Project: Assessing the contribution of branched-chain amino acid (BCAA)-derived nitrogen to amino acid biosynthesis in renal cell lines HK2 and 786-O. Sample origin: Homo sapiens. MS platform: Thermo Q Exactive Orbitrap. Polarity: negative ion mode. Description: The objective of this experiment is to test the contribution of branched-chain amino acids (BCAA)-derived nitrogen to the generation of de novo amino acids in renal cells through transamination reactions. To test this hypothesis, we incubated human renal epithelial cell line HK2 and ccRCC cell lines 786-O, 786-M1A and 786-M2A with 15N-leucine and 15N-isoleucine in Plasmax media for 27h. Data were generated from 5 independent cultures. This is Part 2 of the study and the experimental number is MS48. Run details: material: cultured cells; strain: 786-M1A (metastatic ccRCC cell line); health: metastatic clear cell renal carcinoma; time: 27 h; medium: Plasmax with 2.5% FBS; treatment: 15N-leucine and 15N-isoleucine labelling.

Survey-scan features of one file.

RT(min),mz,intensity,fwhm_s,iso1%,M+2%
10.39,254.881,1.7e5,39,-,-
10.39,372.021,1.4e5,8,-,-
10.39,117.055,8.9e4,223,-,-
10.39,335.010,8.2e4,8,-,-
10.39,175.060,8.1e4,12,-,-
10.39,265.018,7.6e4,10,-,-
10.39,456.003,6.9e4,5,-,-
10.39,351.036,6.8e4,7,-,-
10.39,276.931,5.8e4,23,-,-
10.39,103.059,5.6e4,5,-,-
10.41,90.971,8.8e5,24,-,-
10.41,114.936,2.4e5,55,-,-
10.41,80.012,2.3e5,189,-,-
10.41,76.521,2.0e5,5,-,-
10.41,411.089,2.0e5,6,-,-
10.41,244.118,1.2e5,10,-,-
10.41,321.130,6.0e4,5,-,-
10.43,171.066,4.0e5,19,-,-
10.43,153.032,3.8e5,6,-,-
10.43,189.076,1.8e5,12,-,-
10.43,321.007,1.6e5,6,-,-
10.43,366.989,1.2e5,9,-,-
10.43,242.103,1.1e5,125,-,-
10.43,331.071,7.5e4,12,-,-
10.43,398.985,7.5e4,6,-,-
10.43,99.008,7.2e4,9,-,-
10.43,368.987,5.9e4,5,-,-
10.45,406.000,3.6e5,12,-,-
10.45,346.055,3.3e5,14,-,-
10.45,658.121,2.5e5,9,37,-
10.45,221.181,1.9e5,199,-,-
10.45,680.103,1.2e5,9,-,-
10.45,519.074,1.2e5,7,-,-
10.45,406.999,1.1e5,5,-,-
10.45,305.930,1.1e5,19,-,-
10.45,185.056,8.0e4,7,-,-
10.47,657.123,3.3e5,15,-,-
10.47,386.002,2.0e5,9,-,-
10.47,344.023,2.0e5,11,-,-
10.47,140.071,2.0e5,10,-,-
10.47,127.076,1.9e5,199,-,-
10.47,157.086,1.7e5,208,-,-
10.47,387.999,1.6e5,9,-,-
10.47,306.225,1.3e5,11,-,-
10.47,160.007,1.2e5,12,-,-
10.47,175.024,1.1e5,17,-,-
10.47,289.062,1.0e5,10,-,-
10.47,404.052,9.7e4,4,-,-
10.47,87.054,7.5e4,9,-,-
10.47,239.129,6.5e4,9,-,-
10.47,651.106,5.7e4,7,-,-
10.50,129.038,6.9e5,5,-,-
10.50,306.019,4.8e5,14,-,-
10.50,127.897,3.6e5,7,-,-
10.50,98.967,2.9e5,5,-,-
10.50,76.770,1.3e5,11,-,-
10.52,125.900,7.8e5,10,-,-
10.52,329.054,7.6e5,14,-,-
10.52,153.032,6.9e5,11,-,-
10.52,636.140,5.6e5,14,35,-
10.52,76.521,5.0e5,12,-,-
10.52,305.044,4.7e5,11,-,-
10.52,273.085,4.6e5,14,-,-
10.52,146.026,4.4e5,7,-,-
10.52,288.065,4.3e5,12,-,-
10.52,80.965,2.9e5,111,-,-
10.52,321.087,2.3e5,16,-,-
10.52,115.003,1.8e5,11,-,-
10.52,262.086,1.6e5,12,-,-
10.52,143.046,1.6e5,9,-,-
10.52,254.078,1.6e5,10,-,-
10.52,679.105,1.6e5,14,-,-
10.52,260.088,1.4e5,10,-,-
10.52,129.540,7.6e4,10,-,-
10.54,635.141,7.9e5,12,-,-
10.54,304.060,3.2e5,14,-,-
10.54,170.045,1.4e5,10,-,-
10.54,166.022,5.8e4,58,-,-
10.56,497.093,3.8e5,15,-,-
10.56,498.090,2.2e5,11,-,-
10.56,228.098,1.5e5,12,-,-
10.56,135.540,1.4e5,7,-,-
10.58,475.110,6.5e5,11,-,-
10.58,476.107,3.8e5,10,-,-
10.58,234.978,3.3e5,12,-,-
10.58,492.071,8.3e4,9,-,-
10.58,102.045,7.4e4,9,-,-
10.58,261.028,7.2e4,16,-,-
10.58,110.985,5.5e4,7,-,-
10.60,332.042,2.6e5,5,-,-
10.60,203.000,1.8e5,20,-,-
10.60,491.075,1.6e5,12,-,-
10.60,186.025,8.1e4,17,-,-
10.60,91.996,7.0e4,17,-,-
10.60,488.160,6.8e4,12,-,-
10.62,293.098,4.9e5,14,-,-
10.62,231.061,4.3e5,14,-,-
10.62,331.045,2.8e5,12,-,-
10.62,208.020,2.8e5,17,-,-
10.62,184.001,2.4e5,5,-,-
10.62,317.074,2.2e5,14,-,-
10.62,236.976,1.9e5,9,-,-
10.62,166.051,8.0e4,215,-,-
10.64,147.036,7.3e5,10,-,-
10.64,202.003,6.8e5,17,-,-
10.64,146.030,4.2e5,9,-,-
10.64,146.093,3.3e5,15,-,-
10.64,294.095,2.6e5,12,-,-
10.64,147.059,2.5e5,9,-,-
10.64,232.058,7.2e4,10,-,-
10.66,146.053,8.8e5,21,-,-
10.66,337.062,6.9e5,12,-,-
10.66,129.092,6.7e5,40,-,-
10.66,146.036,5.6e5,10,-,-
10.66,125.900,5.6e5,11,-,-
10.66,147.037,5.5e5,15,-,-
10.66,204.050,4.4e5,11,-,-
10.66,338.059,2.9e5,16,-,-
10.66,147.062,2.2e5,14,-,-
10.66,357.133,1.7e5,14,-,-
10.66,379.977,1.6e5,6,-,-
10.66,306.132,1.3e5,4,-,-
10.66,147.092,1.0e5,10,-,-
10.66,144.066,7.0e4,20,-,-
10.66,213.185,5.9e4,19,-,-
10.66,128.050,5.1e4,10,-,-
10.68,146.065,8.4e5,12,-,-
10.68,521.131,4.1e5,9,32,-
10.68,85.029,2.8e5,27,-,-
10.68,146.073,2.6e5,9,-,-
10.68,359.044,1.9e5,6,-,-
10.68,215.960,1.6e5,14,-,-
10.68,100.040,1.5e5,25,-,-
10.68,506.097,1.3e5,4,-,-
10.68,104.060,1.2e5,16,-,-
10.70,245.970,6.1e5,21,-,-
10.70,98.024,3.6e5,316,-,-
10.70,221.118,2.5e5,408,-,-
10.70,234.157,1.1e5,101,-,-
10.70,146.070,1.1e5,17,-,-
10.70,265.082,1.1e5,9,-,-
10.72,267.071,3.9e5,12,-,-
10.72,152.035,2.4e5,618,-,-
10.72,384.079,1.3e5,7,-,-
10.72,543.113,1.2e5,9,-,-
10.72,302.099,1.1e5,11,-,-
10.72,78.958,6.1e4,19,-,-
10.72,108.021,5.7e4,6,-,-
10.74,191.019,7.1e5,35,-,-
10.74,261.072,4.6e5,9,-,-
10.74,383.083,4.5e5,10,-,-
10.74,183.970,3.1e5,21,-,-
10.74,361.101,2.5e5,10,-,-
10.74,684.082,2.4e5,12,39,-
10.74,140.071,1.8e5,20,-,-
10.74,246.967,1.7e5,11,-,-
10.74,201.981,1.7e5,14,-,-
10.74,94.993,1.2e5,7,-,-
10.74,243.061,1.2e5,16,-,-
10.74,93.019,1.0e5,9,-,-
10.74,240.044,9.9e4,9,-,-
10.74,170.028,9.5e4,11,-,-
10.74,215.045,8.2e4,10,-,-
10.74,149.060,7.3e4,5,-,-
10.76,125.900,7.6e5,5,-,-
10.76,121.040,4.5e5,12,-,-
10.76,134.894,3.7e5,4,-,-
10.76,388.013,3.5e5,10,8,-
10.76,397.987,3.0e5,15,-,-
10.76,127.897,3.0e5,26,-,-
10.76,214.832,2.6e5,56,-,-
10.76,471.104,2.2e5,10,-,-
10.76,98.967,2.0e5,6,-,-
10.76,114.936,1.7e5,12,-,-
10.76,111.020,1.5e5,91,-,-
10.76,398.985,1.3e5,9,-,-
10.76,195.050,1.3e5,11,-,-
10.76,133.014,1.2e5,6,-,-
10.76,562.034,1.2e5,11,-,-
10.76,405.064,1.1e5,10,-,-
10.76,223.797,1.1e5,6,-,-
10.76,184.061,1.1e5,7,-,-
10.76,173.045,9.6e4,21,-,-
10.76,262.069,8.1e4,7,-,-
10.76,412.030,8.1e4,4,-,-
10.76,78.958,8.0e4,10,-,-
10.76,111.008,7.3e4,9,-,-
10.76,611.143,6.6e4,4,-,-
10.76,552.117,6.5e4,9,-,-
10.76,260.128,5.5e4,12,-,-
10.78,320.010,8.6e5,12,-,-
10.78,236.030,3.9e5,12,-,-
10.78,321.007,2.7e5,12,27,-
10.78,214.037,1.5e5,10,-,-
10.78,216.830,1.4e5,11,-,-
10.78,329.123,1.1e5,11,-,-
10.78,244.118,9.8e4,15,-,-
10.78,187.060,9.6e4,27,-,-
10.78,155.071,8.6e4,35,-,-
10.78,318.021,8.3e4,6,-,-
10.78,565.095,8.1e4,12,-,-
10.78,451.085,8.0e4,6,-,-
10.78,465.990,7.0e4,5,-,-
10.78,189.040,6.3e4,9,-,-
10.78,233.029,5.8e4,6,-,-
10.81,84.009,5.8e5,105,-,-
10.81,96.009,2.4e5,614,-,-
10.81,225.099,2.0e5,10,-,-
10.81,189.076,1.4e5,34,-,-
10.81,175.060,1.1e5,35,-,-
10.81,172.142,6.7e4,11,-,-
10.83,166.022,1.1e5,70,-,-
10.83,201.076,6.2e4,19,-,-
10.83,215.092,5.9e4,7,-,-
10.83,273.991,5.7e4,5,-,-
10.83,360.041,5.5e4,9,-,-
10.83,313.973,5.3e4,5,-,-
10.83,159.029,5.0e4,7,-,-
10.83,270.005,4.8e4,7,-,-
10.85,301.064,5.4e5,16,-,-
10.85,116.928,4.4e5,15,-,-
10.85,194.081,1.0e5,81,-,-
10.85,411.089,7.5e4,9,-,-
10.85,139.975,5.8e4,16,-,-
10.85,126.030,5.0e4,9,-,-
10.87,89.037,6.1e5,5,-,-
10.87,302.061,3.0e5,15,-,-
10.87,132.014,1.7e5,6,-,-
10.87,205.832,1.4e5,43,-,-
10.87,203.834,1.4e5,38,-,-
10.87,323.046,1.3e5,15,-,-
10.87,172.025,1.2e5,51,-,-
10.87,93.019,1.0e5,14,-,-
10.87,345.028,8.7e4,15,-,-
10.87,217.007,6.8e4,4,-,-
10.87,168.050,6.3e4,39,-,-
10.89,154.087,1.4e5,82,-,-
10.89,178.814,1.2e5,20,-,-
10.89,122.033,1.0e5,81,-,-
10.89,219.163,9.8e4,35,-,-
10.89,483.077,7.7e4,11,-,-
10.89,307.114,6.5e4,10,-,-
10.89,461.095,6.5e4,6,-,-
10.89,346.025,5.7e4,9,-,-
10.89,179.034,4.8e4,10,-,-
10.91,114.019,6.6e5,15,8,-
10.91,130.051,3.3e5,14,-,-
10.91,231.955,2.5e5,10,-,-
10.91,306.991,1.6e5,14,-,-
10.91,369.067,1.1e5,11,-,-
10.91,281.248,1.0e5,11,-,-
10.91,130.087,7.0e4,21,-,-
10.91,324.043,7.0e4,12,-,-
10.91,116.921,6.4e4,9,-,-
10.91,131.048,5.9e4,7,-,-
10.91,251.988,5.1e4,11,-,-
10.91,365.961,5.1e4,11,-,-
10.91,205.071,5.0e4,12,-,-
10.93,288.046,7.8e5,12,6,-
10.93,103.999,7.4e5,60,-,-
10.93,105.936,7.0e5,45,-,-
10.93,155.009,4.3e5,14,-,-
10.93,121.040,4.2e5,18,-,-
10.93,125.900,3.9e5,18,-,-
10.93,115.920,2.9e5,14,-,-
10.93,216.012,8.3e4,14,-,-
10.93,265.067,8.0e4,7,-,-
10.93,116.071,7.8e4,62,-,-
10.93,456.084,6.9e4,9,-,-
10.93,188.984,6.4e4,11,-,-
10.95,305.995,5.1e5,16,-,-
10.95,383.972,3.6e5,15,-,-
10.95,384.970,1.5e5,15,35,-
10.95,173.008,1.5e5,9,-,-
10.95,99.925,1.3e5,25,-,-
10.95,143.975,8.8e4,9,-,-
10.95,141.923,6.6e4,18,-,-
10.95,443.065,6.4e4,10,-,-
10.95,266.064,6.3e4,7,-,-
10.95,484.074,6.0e4,6,-,-
10.95,154.965,5.6e4,14,-,-
10.95,329.107,5.5e4,9,-,-
10.95,486.032,5.4e4,7,-,-
10.95,232.951,5.0e4,7,-,-
10.97,187.987,2.8e5,11,-,-
10.97,132.045,2.7e5,11,-,-
10.97,85.029,2.5e5,41,-,-
10.97,132.037,1.8e5,11,-,-
10.97,132.016,1.8e5,7,-,-
10.97,194.004,1.6e5,20,-,-
10.97,133.022,1.4e5,12,-,-
10.97,442.068,9.4e4,9,-,-
10.97,213.016,8.0e4,11,-,-
10.97,131.987,7.0e4,14,-,-
10.97,133.043,6.7e4,10,-,-
10.97,310.028,6.6e4,7,-,-
10.97,156.030,6.4e4,7,-,-
10.97,132.071,6.3e4,10,-,-
10.97,307.125,5.8e4,6,-,-
10.97,479.063,5.1e4,11,-,-
10.97,332.009,5.0e4,9,-,-
10.99,132.035,4.0e5,12,-,-
10.99,132.014,2.0e5,11,-,-
10.99,309.031,1.4e5,11,-,-
10.99,196.069,1.2e5,16,-,-
10.99,272.053,1.1e5,10,-,-
10.99,331.013,1.0e5,12,-,-
10.99,132.042,9.8e4,14,-,-
10.99,307.991,7.1e4,11,-,-
10.99,207.829,5.7e4,20,-,-
10.99,243.098,5.3e4,7,-,-
10.99,501.045,4.8e4,11,-,-
11.01,129.092,5.8e5,14,13,-
11.01,160.061,2.1e5,14,-,-
11.01,382.549,1.7e5,14,43,-
11.01,94.993,1.5e5,25,-,-
11.01,190.017,1.0e5,14,-,-
11.01,256.235,6.2e4,31,-,-
11.01,478.066,5.6e4,10,-,-
11.01,227.128,5.5e4,28,-,-
11.01,99.081,5.0e4,29,-,-
11.01,227.979,4.8e4,11,-,-
11.03,154.947,6.4e5,6,-,-
11.03,129.032,3.5e5,10,-,-
11.03,76.970,2.7e5,5,-,-
11.03,112.040,2.2e5,23,-,-
11.03,143.915,1.1e5,41,-,-
11.03,132.047,1.1e5,15,-,-
11.03,468.128,1.0e5,11,-,-
11.03,199.097,5.2e4,8,-,-
11.06,142.050,9.8e4,59,-,-
11.06,259.976,9.1e4,14,-,-
11.06,474.145,8.9e4,16,-,-
11.06,211.133,7.8e4,56,-,-
11.08,114.056,3.4e5,50,-,-
11.08,217.007,1.6e5,13,-,-
11.08,159.066,1.2e5,53,-,-
11.08,348.053,8.4e4,10,-,-
11.08,199.133,6.0e4,6,-,-
11.08,488.160,5.6e4,11,-,-
11.08,197.957,4.8e4,6,-,-
11.10,125.900,3.8e5,26,-,-
11.10,254.881,2.2e5,30,-,-
11.10,244.170,6.3e4,25,-,-
11.10,105.055,5.0e4,8,-,-
11.12,78.919,1.5e5,18,-,-
11.12,231.023,1.5e5,15,-,-
11.14,235.953,5.4e5,30,-,-
11.14,252.883,2.1e5,30,-,-
11.14,104.035,2.0e5,19,-,-
11.14,404.104,1.8e5,18,-,-
11.14,126.905,7.6e4,67,-,-
11.14,330.861,7.4e4,24,-,-
11.14,341.108,6.9e4,21,-,-
11.14,258.920,6.5e4,34,-,-
11.14,172.949,5.7e4,6,-,-
11.16,281.150,1.2e5,79,16,-
11.16,219.185,8.3e4,29,-,-
11.16,86.024,7.0e4,57,-,-
11.16,278.000,6.5e4,14,-,-
11.18,129.092,5.5e5,19,-,-
11.18,332.858,9.2e4,25,-,-
11.18,118.051,9.2e4,50,-,-
11.18,343.090,7.7e4,13,-,-
11.18,273.991,6.2e4,20,-,-
11.18,180.066,6.0e4,31,-,-
11.18,172.965,5.4e4,15,-,-
11.20,155.946,2.0e5,23,-,-
11.20,80.917,1.9e5,30,-,-
11.20,274.880,7.6e4,35,-,-
11.20,122.024,5.6e4,71,-,-
11.20,219.183,5.2e4,15,-,-
11.22,173.957,8.7e5,28,15,5
11.22,174.954,5.9e5,26,-,-
11.22,103.999,5.1e5,11,-,-
11.22,95.980,5.0e5,59,-,-
11.22,76.970,3.6e5,19,-,-
11.22,154.027,3.1e5,21,-,-
11.22,154.036,9.8e4,56,-,-
11.22,78.959,9.6e4,13,-,-
11.22,120.045,7.1e4,62,-,-
11.22,343.124,6.1e4,23,-,-
11.22,311.901,5.3e4,13,-,-
11.24,182.058,5.9e5,25,7,-
11.24,154.062,3.1e5,39,5,-
11.24,164.035,2.7e5,56,-,-
11.24,140.919,1.3e5,26,-,-
11.24,168.042,5.1e4,15,-,-
11.27,208.934,4.5e5,5,-,-
11.27,210.931,2.0e5,5,-,-
11.27,132.867,1.9e5,9,-,-
11.27,134.894,1.9e5,8,-,-
11.27,286.911,1.6e5,11,-,-
11.27,134.864,1.3e5,5,-,-
11.27,142.917,1.2e5,29,-,-
11.27,124.007,9.6e4,9,-,-
11.27,288.908,7.0e4,10,-,-
11.27,136.863,5.1e4,6,-,-
11.29,144.975,4.0e5,62,-,-
11.29,334.125,3.5e5,11,-,-
